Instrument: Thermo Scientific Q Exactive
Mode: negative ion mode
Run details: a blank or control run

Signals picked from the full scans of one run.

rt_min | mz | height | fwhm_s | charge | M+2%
1.20 | 91.022 | 1.2e6 | 2 | - | -
1.20 | 377.004 | 4.3e5 | 3 | - | -
1.20 | 311.295 | 4.1e5 | 4 | - | -
1.20 | 148.952 | 3.5e5 | 5 | - | -
1.20 | 300.080 | 2.9e5 | 7 | - | -
1.20 | 239.180 | 2.5e5 | 9 | - | -
1.20 | 209.949 | 2.3e5 | 3 | - | -
1.21 | 283.264 | 4.2e7 | 3 | 1 | 1
1.21 | 146.966 | 5.3e6 | 9 | - | -
1.21 | 613.541 | 4.0e6 | 3 | 1 | 6
1.21 | 641.572 | 1.8e6 | 2 | 1 | -
1.21 | 365.267 | 7.1e5 | 3 | - | -
1.21 | 343.285 | 6.5e5 | 3 | - | -
1.21 | 301.006 | 5.4e5 | 4 | - | -
1.21 | 375.025 | 5.0e5 | 6 | - | -
1.21 | 358.994 | 2.3e5 | 3 | - | -
1.21 | 316.057 | 2.2e5 | 4 | - | -
1.21 | 101.981 | 2.0e5 | 7 | - | -
1.21 | 437.025 | 2.0e5 | 3 | - | -
1.21 | 109.041 | 1.9e5 | 49 | - | -
1.22 | 225.062 | 6.9e6 | 3 | 1 | 5
1.22 | 299.026 | 5.2e6 | 3 | 1 | 12
1.22 | 585.510 | 2.5e6 | 2 | 1 | -
1.22 | 241.039 | 2.2e6 | 3 | - | -
1.22 | 281.248 | 1.7e6 | 3 | 1 | -
1.22 | 225.008 | 1.3e6 | 3 | - | -
1.22 | 300.026 | 9.1e5 | 3 | - | -
1.22 | 226.061 | 7.1e5 | 3 | - | -
1.22 | 337.236 | 5.9e5 | 3 | - | -
1.22 | 301.060 | 5.1e5 | 3 | - | -
1.22 | 380.033 | 4.4e5 | 2 | - | -
1.22 | 269.248 | 3.8e5 | 3 | - | -
1.22 | 317.037 | 2.8e5 | 3 | - | -
1.22 | 242.038 | 2.8e5 | 3 | - | -
1.22 | 226.007 | 2.3e5 | 3 | - | -
1.22 | 243.035 | 2.1e5 | 2 | - | -
1.23 | 255.233 | 4.2e7 | 3 | 1 | 1
1.23 | 315.254 | 7.8e5 | 3 | 1 | -
1.23 | 241.217 | 3.7e5 | 3 | - | -
1.23 | 279.233 | 2.3e5 | 3 | - | -
1.24 | 293.176 | 1.9e6 | 3 | 1 | -
1.24 | 158.939 | 1.0e6 | 20 | - | -
1.24 | 239.129 | 4.6e5 | 4 | - | -
1.24 | 253.144 | 4.5e5 | 3 | - | -
1.24 | 297.243 | 4.3e5 | 3 | - | -
1.24 | 269.212 | 3.6e5 | 4 | - | -
1.24 | 269.139 | 3.5e5 | 3 | - | -
1.24 | 271.228 | 3.1e5 | 3 | - | -
1.24 | 211.097 | 2.9e5 | 4 | - | -
1.24 | 132.982 | 2.8e5 | 13 | - | -
1.24 | 160.935 | 2.5e5 | 4 | - | -
1.24 | 224.165 | 2.4e5 | 3 | - | -
1.24 | 299.259 | 2.1e5 | 3 | - | -
1.24 | 187.097 | 2.0e5 | 6 | - | -
1.24 | 159.939 | 2.0e5 | 4 | - | -
1.24 | 270.207 | 1.9e5 | 2 | - | -
1.25 | 242.176 | 4.2e6 | 4 | 1 | -
1.25 | 137.024 | 4.4e5 | 12 | - | -
1.25 | 228.160 | 3.7e5 | 5 | - | -
1.25 | 145.050 | 2.8e5 | 19 | - | -
1.25 | 134.866 | 2.6e5 | 5 | - | -
1.25 | 243.160 | 2.3e5 | 5 | - | -
1.25 | 185.082 | 2.0e5 | 19 | - | -
1.25 | 213.149 | 1.9e5 | 7 | - | -
1.25 | 167.071 | 1.8e5 | 5 | - | -
1.26 | 174.992 | 8.7e5 | 11 | - | -
1.26 | 202.026 | 5.7e5 | 12 | 1 | -
1.26 | 132.868 | 5.6e5 | 6 | - | -
1.26 | 159.066 | 4.2e5 | 6 | - | -
1.27 | 123.902 | 1.2e6 | 5 | - | -
1.27 | 96.970 | 9.6e5 | 10 | - | -
1.27 | 125.900 | 5.5e5 | 5 | - | -
1.27 | 134.865 | 3.3e5 | 6 | - | -
1.27 | 98.967 | 2.0e5 | 12 | - | -
1.27 | 127.997 | 1.9e5 | 14 | - | -
1.28 | 217.003 | 6.4e6 | 15 | 1 | 1
1.28 | 201.025 | 4.3e6 | 12 | 1 | 14
1.28 | 234.976 | 8.5e5 | 20 | 1 | 37
1.28 | 134.895 | 5.6e5 | 12 | - | -
1.28 | 299.006 | 4.4e5 | 18 | - | -
1.28 | 125.899 | 4.2e5 | 5 | - | -
1.28 | 140.964 | 3.5e5 | 6 | - | -
1.28 | 171.066 | 2.1e5 | 19 | - | -
1.28 | 114.936 | 2.1e5 | 4 | - | -
1.28 | 147.946 | 1.8e5 | 5 | - | -
1.28 | 127.897 | 1.8e5 | 4 | - | -
1.29 | 83.025 | 3.1e6 | 16 | 1 | -
1.29 | 112.986 | 2.7e6 | 30 | 1 | -
1.29 | 314.946 | 6.9e5 | 10 | - | -
1.29 | 84.009 | 3.5e5 | 20 | - | -
1.31 | 99.926 | 4.3e5 | 25 | - | -
1.31 | 110.036 | 1.8e5 | 28 | - | -
1.32 | 143.915 | 4.2e5 | 16 | - | -
1.32 | 141.071 | 3.4e5 | 8 | - | -
1.38 | 119.076 | 2.4e5 | 17 | - | -
1.46 | 143.991 | 6.6e5 | 43 | - | -
1.47 | 94.972 | 2.6e5 | 31 | - | -
1.47 | 72.993 | 2.1e5 | 25 | - | -
1.51 | 118.993 | 2.4e5 | 15 | - | -
1.52 | 130.944 | 3.7e5 | 23 | - | -
1.52 | 121.039 | 2.5e5 | 42 | - | -
1.52 | 117.019 | 2.2e5 | 30 | - | -
1.54 | 115.921 | 6.7e5 | 22 | - | -
1.56 | 118.994 | 1.8e5 | 4 | - | -
1.57 | 119.077 | 2.1e5 | 14 | - | -
1.57 | 141.071 | 1.8e5 | 5 | - | -
1.60 | 115.004 | 2.6e5 | 13 | - | -
1.65 | 86.997 | 1.9e5 | 35 | - | -
1.68 | 129.005 | 2.9e5 | 28 | - | -
1.69 | 123.989 | 3.1e5 | 34 | - | -
1.70 | 88.015 | 3.6e5 | 31 | - | -
1.77 | 85.999 | 1.5e7 | 38 | - | -
1.89 | 118.005 | 1.3e6 | 404 | 1 | -
1.90 | 231.943 | 3.9e5 | 10 | - | -
1.91 | 247.892 | 2.3e5 | 9 | - | -
1.91 | 118.918 | 2.2e5 | 20 | - | -
1.92 | 235.181 | 6.4e5 | 7 | 1 | -
1.92 | 205.160 | 4.5e5 | 9 | 1 | -
1.92 | 150.002 | 4.0e5 | 17 | - | -
1.92 | 346.260 | 2.7e5 | 11 | 1 | -
1.92 | 135.045 | 2.6e5 | 57 | - | -
1.93 | 209.949 | 6.7e6 | 9 | 1 | 14
1.93 | 243.899 | 5.0e6 | 9 | - | -
1.93 | 245.895 | 1.9e6 | 9 | - | -
1.93 | 124.984 | 6.5e5 | 8 | - | -
1.93 | 244.897 | 5.5e5 | 6 | 1 | 13
1.93 | 311.169 | 4.5e5 | 11 | 1 | -
1.93 | 325.184 | 2.9e5 | 11 | 1 | -
1.93 | 225.926 | 2.9e5 | 11 | - | -
1.93 | 108.046 | 2.7e5 | 15 | - | -
1.93 | 183.037 | 2.6e5 | 9 | - | -
1.93 | 304.086 | 2.5e5 | 5 | - | -
1.93 | 241.899 | 2.3e5 | 6 | - | -
1.93 | 367.358 | 2.2e5 | 4 | 1 | -
1.93 | 316.921 | 2.1e5 | 9 | - | -
1.93 | 214.880 | 1.9e5 | 8 | - | -
1.94 | 181.135 | 8.7e5 | 18 | - | -
1.94 | 241.156 | 7.6e5 | 17 | - | -
1.94 | 301.217 | 2.8e5 | 5 | 1 | -
1.94 | 339.327 | 1.9e5 | 3 | - | -
1.95 | 283.264 | 4.3e7 | 3 | 1 | 2
1.95 | 281.249 | 1.9e6 | 3 | 1 | -
1.95 | 269.248 | 1.8e6 | 3 | 1 | -
1.95 | 299.201 | 8.7e5 | 3 | 1 | -
1.95 | 343.285 | 8.1e5 | 3 | 1 | 29
1.95 | 137.024 | 6.7e5 | 5 | 1 | -
1.95 | 211.134 | 4.7e5 | 14 | - | -
1.95 | 311.295 | 4.6e5 | 3 | 1 | -
1.95 | 539.504 | 3.7e5 | 2 | - | -
1.95 | 239.129 | 3.5e5 | 11 | 1 | -
1.95 | 225.008 | 3.4e5 | 3 | - | -
1.95 | 511.473 | 3.2e5 | 2 | - | -
1.95 | 365.267 | 2.6e5 | 2 | - | -
1.95 | 357.149 | 2.5e5 | 3 | - | -
1.95 | 279.233 | 2.2e5 | 3 | - | -
1.95 | 178.087 | 2.2e5 | 3 | - | -
1.95 | 297.280 | 2.1e5 | 3 | - | -
1.95 | 93.035 | 2.0e5 | 5 | - | -
1.95 | 306.014 | 1.9e5 | 3 | - | -
1.96 | 255.233 | 5.8e7 | 2 | 1 | 1
1.96 | 293.176 | 6.1e6 | 2 | 1 | -
1.96 | 199.170 | 2.6e6 | 3 | 1 | -
1.96 | 157.123 | 2.5e6 | 3 | 1 | -
1.96 | 430.390 | 2.2e6 | 2 | 1 | -
1.96 | 227.202 | 2.2e6 | 2 | 1 | -
1.96 | 269.212 | 1.4e6 | 3 | 1 | -
1.96 | 241.217 | 1.4e6 | 2 | 1 | -
1.96 | 315.254 | 1.4e6 | 2 | 1 | 27
1.96 | 297.243 | 1.2e6 | 2 | 1 | -
1.96 | 402.359 | 1.2e6 | 2 | 1 | -
1.96 | 224.166 | 1.2e6 | 2 | 1 | -
1.96 | 253.145 | 1.1e6 | 3 | 1 | -
1.96 | 171.139 | 9.6e5 | 3 | 1 | -
1.96 | 265.075 | 8.9e5 | 2 | - | -
1.96 | 356.171 | 8.5e5 | 2 | - | -
1.96 | 271.228 | 6.7e5 | 3 | 1 | -
1.96 | 227.165 | 6.1e5 | 3 | - | -
1.96 | 213.186 | 5.8e5 | 2 | - | -
1.96 | 213.150 | 5.5e5 | 4 | - | -
1.96 | 236.105 | 4.6e5 | 2 | - | -
1.96 | 267.090 | 4.2e5 | 2 | - | -
1.96 | 337.236 | 4.1e5 | 3 | - | -
1.96 | 269.139 | 3.8e5 | 2 | - | -
1.96 | 185.155 | 3.7e5 | 3 | - | -
1.96 | 210.150 | 3.6e5 | 2 | - | -
1.96 | 299.259 | 3.5e5 | 2 | - | -
1.96 | 221.155 | 3.4e5 | 2 | - | -
1.96 | 209.155 | 2.9e5 | 4 | - | -
1.96 | 253.217 | 2.6e5 | 2 | - | -
1.96 | 173.118 | 2.5e5 | 3 | - | -
1.96 | 123.056 | 2.5e5 | 3 | - | -
1.96 | 241.145 | 2.4e5 | 2 | - | -
1.96 | 215.165 | 2.4e5 | 2 | - | -
1.96 | 191.108 | 2.3e5 | 3 | - | -
1.96 | 309.171 | 2.2e5 | 2 | - | -
1.96 | 313.238 | 2.1e5 | 2 | - | -
1.96 | 241.181 | 2.0e5 | 2 | - | -
1.96 | 215.015 | 2.0e5 | 3 | - | -
1.96 | 270.171 | 2.0e5 | 2 | - | -
1.97 | 143.108 | 5.4e5 | 14 | 1 | -
1.97 | 95.025 | 4.8e5 | 3 | - | -
1.97 | 211.097 | 4.2e5 | 2 | - | -
1.97 | 171.103 | 3.9e5 | 5 | 1 | -
1.97 | 163.076 | 3.7e5 | 2 | - | -
1.97 | 193.108 | 2.6e5 | 3 | - | -
1.97 | 159.103 | 2.5e5 | 3 | - | -
1.97 | 87.020 | 2.2e5 | 3 | - | -
1.97 | 129.092 | 2.2e5 | 26 | - | -
1.97 | 145.087 | 2.0e5 | 3 | - | -
1.97 | 185.118 | 1.9e5 | 3 | - | -
1.97 | 187.134 | 1.8e5 | 3 | - | -
1.99 | 83.025 | 2.5e6 | 12 | 1 | -
2.00 | 242.176 | 1.3e6 | 5 | 1 | -
2.09 | 207.945 | 1.9e5 | 41 | - | -
2.10 | 223.020 | 2.5e5 | 48 | - | -
2.11 | 201.025 | 7.2e5 | 121 | 1 | -
2.11 | 181.009 | 2.9e5 | 43 | - | -
2.11 | 204.970 | 1.7e5 | 36 | - | -
2.23 | 174.992 | 1.8e5 | 115 | - | -
2.24 | 106.041 | 2.6e5 | 2 | - | -
2.41 | 119.077 | 1.8e5 | 7 | - | -
2.52 | 118.993 | 1.9e5 | 15 | - | -
2.54 | 71.013 | 2.1e5 | 291 | - | -
2.58 | 119.017 | 4.9e5 | 9 | - | -
2.80 | 96.970 | 1.1e6 | 16 | - | -
2.80 | 187.861 | 4.6e5 | 14 | - | -
2.80 | 210.950 | 3.1e5 | 17 | 1 | -
2.80 | 116.973 | 2.2e5 | 31 | - | -
2.81 | 134.895 | 6.9e5 | 13 | - | -
2.81 | 92.928 | 4.4e5 | 12 | - | -
2.81 | 211.946 | 3.6e5 | 16 | - | -
2.81 | 136.892 | 2.3e5 | 13 | - | -
2.81 | 216.880 | 2.3e5 | 16 | - | -
2.82 | 162.839 | 5.3e5 | 11 | - | -
2.82 | 197.808 | 5.1e5 | 7 | - | -
2.82 | 195.811 | 3.7e5 | 7 | - | -
2.82 | 199.805 | 2.3e5 | 7 | - | -
2.83 | 209.949 | 2.6e6 | 17 | - | -
2.83 | 119.947 | 7.6e5 | 21 | - | -
2.83 | 160.842 | 5.5e5 | 11 | - | -
2.83 | 189.858 | 3.1e5 | 14 | - | -
2.83 | 94.925 | 3.0e5 | 12 | - | -
2.84 | 98.967 | 4.3e5 | 14 | - | -
2.84 | 121.944 | 2.5e5 | 20 | - | -
2.84 | 132.868 | 1.7e5 | 49 | - | -
2.87 | 217.003 | 1.1e6 | 121 | - | -
2.90 | 126.905 | 3.3e5 | 16 | - | -
2.92 | 123.902 | 1.7e5 | 127 | - | -
2.97 | 119.077 | 1.8e5 | 13 | - | -
3.08 | 118.993 | 1.8e5 | 6 | - | -
3.18 | 119.017 | 4.9e5 | 54 | - | -
3.29 | 118.993 | 1.8e5 | 16 | - | -
3.32 | 179.038 | 4.2e5 | 34 | - | -
3.32 | 119.077 | 1.8e5 | 13 | - | -
3.55 | 118.993 | 1.8e5 | 7 | - | -
3.61 | 118.994 | 1.7e5 | 3 | - | -
3.72 | 252.930 | 1.8e5 | 73 | - | -
3.73 | 119.077 | 1.7e5 | 3 | - | -
3.74 | 146.966 | 6.5e6 | 171 | - | -
3.91 | 118.993 | 1.8e5 | 6 | - | -
3.94 | 231.943 | 1.8e5 | 74 | - | -
3.96 | 207.945 | 2.2e5 | 77 | - | -
4.08 | 243.899 | 2.7e6 | 28 | - | -
4.08 | 245.895 | 1.0e6 | 27 | - | -
4.08 | 244.897 | 2.2e5 | 31 | 1 | 18
4.17 | 237.091 | 2.0e5 | 8 | 1 | -
4.19 | 128.035 | 2.8e5 | 9 | 1 | -
4.23 | 235.953 | 3.4e5 | 12 | - | -
4.23 | 199.038 | 2.0e5 | 7 | - | -
4.24 | 124.007 | 1.8e5 | 8 | - | -
4.28 | 115.004 | 6.9e5 | 41 | - | -
4.36 | 126.905 | 4.7e5 | 120 | - | -
4.37 | 205.160 | 2.9e5 | 42 | 1 | -
4.39 | 179.038 | 5.9e5 | 272 | - | -
4.39 | 106.041 | 2.8e5 | 2 | - | -
4.44 | 101.061 | 4.9e5 | 72 | 1 | -
4.44 | 115.077 | 3.9e5 | 87 | - | -
4.49 | 87.045 | 2.8e5 | 79 | - | -
4.62 | 244.897 | 2.2e5 | 40 | - | -
4.63 | 243.899 | 2.6e6 | 41 | - | -
4.67 | 245.895 | 9.4e5 | 40 | - | -
4.88 | 231.943 | 2.2e5 | 45 | - | -
4.96 | 209.949 | 2.1e6 | 33 | 1 | 14
4.97 | 123.989 | 6.5e5 | 124 | - | -
5.03 | 94.981 | 1.6e6 | 25 | - | -
5.03 | 119.017 | 9.0e5 | 102 | - | -
5.03 | 200.023 | 2.1e5 | 4 | - | -
5.04 | 172.958 | 1.9e5 | 12 | - | -
5.09 | 144.975 | 2.5e5 | 12 | - | -
5.10 | 306.076 | 1.5e6 | 5 | 1 | 2
5.10 | 124.984 | 8.8e5 | 8 | - | -
5.10 | 184.032 | 7.7e5 | 5 | - | -
5.10 | 145.971 | 4.1e5 | 10 | - | -
5.10 | 120.041 | 1.8e5 | 5 | - | -
5.11 | 279.057 | 1.9e5 | 6 | - | -
5.13 | 101.981 | 2.7e5 | 99 | - | -
5.19 | 242.176 | 1.7e6 | 7 | 1 | -
5.38 | 243.899 | 2.2e5 | 49 | - | -
5.38 | 314.946 | 2.2e5 | 97 | 1 | -
5.38 | 119.077 | 1.8e5 | 16 | - | -
5.39 | 234.976 | 3.8e5 | 97 | - | -
5.39 | 118.993 | 2.1e5 | 4 | - | -
5.40 | 123.902 | 4.7e5 | 97 | - | -
5.43 | 105.989 | 9.8e6 | 278 | - | -
5.43 | 217.003 | 1.9e6 | 97 | - | -
5.48 | 119.077 | 2.0e5 | 8 | - | -
5.48 | 132.868 | 1.9e5 | 97 | - | -
5.50 | 125.900 | 2.1e5 | 96 | - | -
5.67 | 118.994 | 1.9e5 | 17 | - | -
5.74 | 119.077 | 2.1e5 | 16 | - | -
5.97 | 156.991 | 2.5e6 | 10 | 1 | 7
6.00 | 118.994 | 1.8e5 | 4 | - | -
6.05 | 118.993 | 2.3e5 | 5 | - | -
6.12 | 174.992 | 3.2e5 | 98 | - | -
6.13 | 119.017 | 5.0e5 | 16 | - | -
6.14 | 209.949 | 2.8e5 | 14 | - | -
6.14 | 119.077 | 2.2e5 | 7 | - | -
6.14 | 243.899 | 1.9e5 | 14 | - | -
6.14 | 132.982 | 1.7e5 | 70 | - | -
6.17 | 119.076 | 2.1e5 | 7 | - | -
6.18 | 119.017 | 4.8e5 | 3 | - | -
6.24 | 119.017 | 4.7e5 | 4 | - | -
6.32 | 246.981 | 2.7e5 | 14 | - | -
6.32 | 119.077 | 2.1e5 | 8 | - | -
6.32 | 228.932 | 1.8e5 | 11 | - | -
6.33 | 181.009 | 4.1e5 | 127 | 1 | -
6.33 | 162.960 | 2.8e5 | 19 | - | -
6.34 | 141.017 | 2.9e7 | 32 | 1 | 1
6.34 | 204.970 | 2.9e5 | 19 | - | -
6.35 | 223.020 | 5.8e5 | 23 | - | -
6.37 | 140.964 | 2.1e5 | 6 | - | -
6.38 | 118.993 | 2.3e5 | 4 | - | -
6.41 | 134.047 | 3.5e6 | 93 | 1 | -
6.41 | 121.031 | 1.2e6 | 153 | - | -
6.41 | 143.991 | 6.0e5 | 237 | - | -
6.41 | 103.040 | 3.6e5 | 108 | - | -
6.41 | 118.993 | 3.3e5 | 4 | - | -
6.43 | 119.017 | 4.7e5 | 12 | - | -
6.43 | 141.070 | 2.0e5 | 8 | - | -
6.67 | 119.077 | 2.2e5 | 8 | - | -
6.70 | 118.993 | 2.8e5 | 19 | - | -
6.71 | 201.025 | 2.4e6 | 46 | 1 | 15
6.71 | 202.026 | 3.0e5 | 43 | 1 | -
6.71 | 283.028 | 2.0e5 | 44 | - | -
6.73 | 119.017 | 4.1e5 | 7 | - | -
6.79 | 181.014 | 2.1e5 | 6 | - | -
6.80 | 128.035 | 2.4e5 | 90 | - | -
6.80 | 119.077 | 2.3e5 | 9 | - | -
6.88 | 99.006 | 4.6e5 | 202 | - | -
6.89 | 118.993 | 1.9e5 | 7 | - | -
7.08 | 119.018 | 4.8e5 | 2 | - | -
7.15 | 209.949 | 8.1e5 | 79 | 1 | -
7.15 | 245.895 | 2.8e5 | 40 | - | -
7.15 | 119.076 | 1.8e5 | 7 | - | -
7.16 | 243.899 | 7.4e5 | 41 | - | -
7.23 | 165.019 | 2.7e5 | 34 | - | -
7.31 | 119.018 | 5.3e5 | 5 | - | -
7.34 | 119.077 | 2.1e5 | 9 | - | -
7.36 | 118.993 | 1.8e5 | 8 | - | -
7.44 | 118.993 | 1.9e5 | 14 | - | -
7.63 | 118.994 | 2.0e5 | 15 | - | -
7.65 | 119.077 | 2.0e5 | 9 | - | -
7.69 | 118.993 | 1.8e5 | 4 | - | -
7.77 | 115.004 | 8.3e5 | 63 | - | -
7.81 | 119.077 | 1.9e5 | 4 | - | -
8.06 | 119.017 | 5.7e5 | 29 | - | -
8.20 | 119.017 | 6.0e5 | 7 | - | -
8.24 | 121.030 | 2.1e6 | 87 | - | -
8.24 | 118.994 | 2.4e5 | 2 | - | -
8.24 | 145.051 | 1.7e5 | 70 | - | -
8.26 | 119.077 | 1.7e5 | 6 | - | -
8.28 | 131.035 | 1.9e5 | 26 | - | -
8.29 | 119.018 | 4.6e5 | 2 | - | -
8.29 | 119.077 | 2.5e5 | 17 | - | -
8.33 | 118.993 | 2.6e5 | 5 | - | -
8.38 | 96.960 | 3.6e5 | 5 | - | -
8.45 | 117.019 | 8.9e5 | 22 | - | -
8.45 | 103.040 | 2.3e5 | 6 | - | -
8.48 | 120.035 | 9.3e5 | 8 | 1 | 10
8.48 | 118.993 | 2.9e5 | 22 | - | -
8.49 | 103.040 | 3.2e5 | 13 | - | -
8.50 | 119.077 | 2.9e5 | 6 | - | -
8.51 | 121.031 | 3.5e6 | 8 | 1 | -
8.54 | 121.031 | 2.7e6 | 12 | - | -
8.56 | 121.030 | 1.9e6 | 6 | - | -
8.62 | 103.004 | 1.5e6 | 27 | - | -
8.63 | 119.077 | 2.6e5 | 5 | - | -
8.65 | 119.076 | 2.0e5 | 5 | - | -
8.66 | 121.031 | 2.4e6 | 19 | - | -
8.68 | 119.017 | 5.5e5 | 13 | - | -
8.70 | 119.018 | 4.7e5 | 5 | - | -
8.71 | 202.026 | 2.2e5 | 64 | - | -
8.72 | 121.030 | 1.8e6 | 20 | - | -
8.73 | 203.023 | 2.4e5 | 69 | - | -
8.77 | 118.993 | 2.1e5 | 5 | - | -
8.79 | 119.077 | 2.7e5 | 6 | - | -
8.87 | 119.077 | 2.2e5 | 3 | - | -
8.88 | 119.017 | 5.2e5 | 9 | - | -
9.00 | 121.031 | 2.0e6 | 3 | - | -
9.00 | 118.993 | 1.8e5 | 4 | - | -
